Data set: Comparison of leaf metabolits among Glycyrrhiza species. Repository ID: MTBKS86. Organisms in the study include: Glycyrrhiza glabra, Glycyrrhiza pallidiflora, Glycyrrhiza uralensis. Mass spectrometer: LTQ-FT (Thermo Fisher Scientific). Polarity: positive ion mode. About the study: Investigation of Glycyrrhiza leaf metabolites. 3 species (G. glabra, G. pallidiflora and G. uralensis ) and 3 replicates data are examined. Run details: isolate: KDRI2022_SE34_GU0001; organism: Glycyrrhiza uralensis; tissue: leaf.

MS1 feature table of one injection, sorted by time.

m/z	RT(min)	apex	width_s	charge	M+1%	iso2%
892.256	29.76	4.6e4	12	2	97	-
890.290	29.76	2.6e4	13	1	78	-
275.086	29.76	2.5e4	17	-	-	-
1045.419	29.76	2.0e4	17	1	53	-
895.265	29.80	9.4e4	13	1	38	-
629.242	29.80	8.8e4	11	1	39	-
459.127	29.80	8.2e4	18	-	-	-
456.118	29.80	8.0e4	11	2	37	-
891.313	29.80	5.9e4	13	1	27	-
873.283	29.80	5.6e4	12	-	-	-
454.157	29.80	3.7e4	17	-	-	-
890.258	29.80	3.1e4	12	1	43	-
1065.380	29.80	3.1e4	9	1	48	-
1060.424	29.80	2.8e4	9	-	-	-
957.235	29.80	2.8e4	17	-	-	-
437.131	29.80	2.7e4	17	1	29	-
1028.986	29.80	2.3e4	21	2	76	-
873.233	29.80	2.0e4	12	1	29	-
475.218	29.80	1.9e4	12	-	-	-
873.265	29.80	1.8e4	13	1	47	-
895.212	29.80	1.7e4	15	1	43	-
1110.323	29.80	1.7e4	14	2	139	-
697.162	29.83	3.5e4	11	1	46	-
521.079	29.83	1.7e4	21	-	-	-
279.076	29.86	1.8e4	14	-	-	-
379.039	29.94	2.9e4	47	1	16	-
492.208	29.94	2.5e4	11	-	-	-
497.163	29.94	2.3e4	11	-	-	-
672.214	29.94	1.7e4	10	-	-	-
673.138	29.97	7.3e4	12	1	33	-
677.169	29.97	2.2e4	13	-	-	-
731.180	29.97	2.2e4	9	-	-	-
380.103	29.97	2.0e4	7	-	-	-
709.165	29.99	2.4e4	9	-	-	-
709.185	29.99	2.2e4	11	-	-	-
339.107	29.99	2.0e4	9	-	-	-
651.128	30.02	7.7e4	10	1	42	-
1155.172	30.02	5.2e4	8	1	54	-
283.543	30.02	2.8e4	7	-	-	-
652.148	30.02	2.6e4	10	-	-	-
1217.247	30.02	2.2e4	6	-	-	-
283.547	30.02	1.7e4	11	-	-	-
375.148	30.04	8.4e4	7	1	13	-
945.193	30.04	7.7e4	11	1	57	-
940.237	30.04	4.5e4	10	1	29	-
659.137	30.04	4.2e4	8	-	-	-
1133.190	30.04	3.7e4	8	1	42	-
1029.249	30.04	3.4e4	11	1	53	-
589.071	30.04	2.8e4	14	-	-	-
743.168	30.04	2.7e4	10	-	-	-
283.549	30.04	2.3e4	11	-	-	-
469.354	30.04	2.1e4	57	-	-	-
451.087	30.04	1.9e4	10	-	-	-
923.210	30.06	3.4e4	10	1	34	-
554.147	30.09	9.4e4	9	2	67	-
621.180	30.09	3.7e4	11	1	26	-
587.161	30.09	3.1e4	11	-	-	-
1107.288	30.09	2.7e4	8	1	57	-
837.193	30.09	2.1e4	7	-	-	-
365.127	30.09	2.0e4	8	-	-	-
379.096	30.11	8.5e4	14	-	-	-
605.172	30.11	8.1e4	11	1	23	-
376.092	30.11	7.1e4	10	2	39	-
339.108	30.11	6.8e4	8	1	32	-
732.203	30.11	5.6e4	7	2	78	-
977.292	30.11	5.6e4	11	1	52	-
751.177	30.11	4.8e4	12	1	34	-
497.114	30.11	4.7e4	9	-	-	-
377.042	30.11	4.7e4	43	-	-	-
965.393	30.11	4.1e4	11	1	39	-
599.174	30.11	4.0e4	9	1	31	-
1086.368	30.11	3.3e4	9	1	51	-
972.336	30.11	3.2e4	9	1	72	-
1069.341	30.11	2.9e4	8	1	50	-
365.119	30.11	2.8e4	9	-	-	-
457.168	30.11	2.5e4	12	-	-	-
988.973	30.11	2.2e4	13	-	-	-
610.212	30.11	1.7e4	17	-	-	-
612.209	30.11	1.7e4	20	-	-	-
376.082	30.11	1.7e4	11	2	37	-
730.243	30.13	8.2e4	11	1	36	-
735.198	30.13	7.2e4	11	1	31	-
1124.683	30.13	5.6e4	129	1	38	-
713.216	30.13	5.1e4	9	-	-	-
713.196	30.13	4.7e4	11	1	41	-
757.194	30.13	3.2e4	12	1	27	-
1091.323	30.13	3.1e4	8	-	-	-
910.259	30.13	2.5e4	7	2	86	-
367.596	30.13	2.0e4	7	-	-	-
356.615	30.13	2.0e4	7	-	-	-
309.998	30.15	5.9e4	45	-	-	-
380.032	30.15	5.7e4	21	-	-	-
239.063	30.15	2.6e4	14	-	-	-
853.263	30.15	1.9e4	7	-	-	-
848.309	30.15	1.7e4	7	-	-	-
853.312	30.17	9.7e4	10	1	50	-
848.356	30.17	9.2e4	8	1	44	-
308.001	30.17	6.1e4	21	-	-	-
376.029	30.17	5.4e4	443	-	-	-
378.025	30.17	4.0e4	75	-	-	-
